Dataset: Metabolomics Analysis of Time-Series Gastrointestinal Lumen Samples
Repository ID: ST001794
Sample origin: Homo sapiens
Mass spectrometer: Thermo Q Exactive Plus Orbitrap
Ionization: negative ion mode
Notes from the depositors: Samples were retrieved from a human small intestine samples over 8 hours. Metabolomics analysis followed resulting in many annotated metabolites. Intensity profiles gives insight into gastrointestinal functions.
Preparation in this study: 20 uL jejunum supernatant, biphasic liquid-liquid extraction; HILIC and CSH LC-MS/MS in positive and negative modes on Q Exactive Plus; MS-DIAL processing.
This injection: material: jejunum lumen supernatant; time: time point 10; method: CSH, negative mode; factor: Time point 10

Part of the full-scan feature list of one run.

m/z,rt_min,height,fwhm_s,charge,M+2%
622.331,1.45,2.0e5,5,-,-
199.133,1.45,1.9e5,3,-,-
289.216,1.45,1.1e5,2,-,-
772.547,1.46,9.9e5,3,1,-
293.174,1.46,5.4e5,17,-,-
341.229,1.46,2.8e5,3,-,-
212.133,1.46,9.6e5,3,-,-
609.489,1.46,7.6e5,4,-,-
577.422,1.46,6.8e5,3,1,-
421.202,1.46,3.8e5,4,-,-
278.135,1.46,3.6e5,3,-,-
343.225,1.46,3.6e5,4,-,-
313.193,1.46,2.4e5,4,-,-
451.180,1.47,1.0e6,5,1,27
345.203,1.47,6.8e5,4,1,-
462.266,1.47,5.5e5,4,1,-
441.222,1.48,3.2e5,3,-,-
361.198,1.48,1.4e5,3,-,-
278.491,1.48,1.2e5,2,-,-
377.195,1.48,1.1e6,4,-,-
214.079,1.48,9.4e5,89,-,-
623.414,1.48,3.0e5,4,-,-
278.303,1.48,3.0e5,3,-,-
793.544,1.49,7.5e5,3,1,-
304.208,1.49,2.7e5,7,-,-
275.949,1.49,1.9e5,4,-,-
212.020,1.50,1.1e6,2,-,-
578.316,1.50,9.7e5,3,1,-
561.325,1.50,9.7e5,4,1,-
335.076,1.50,5.2e5,7,-,-
325.183,1.50,4.6e5,4,-,-
279.232,1.50,2.5e5,3,-,-
658.347,1.50,2.3e5,2,-,-
174.952,1.51,7.3e5,19,-,-
158.974,1.51,6.9e5,10,-,-
309.203,1.51,3.4e5,3,-,-
657.344,1.51,2.6e5,3,-,-
323.188,1.51,2.3e5,4,-,-
558.326,1.51,1.5e5,2,-,-
213.133,1.51,1.4e5,14,-,-
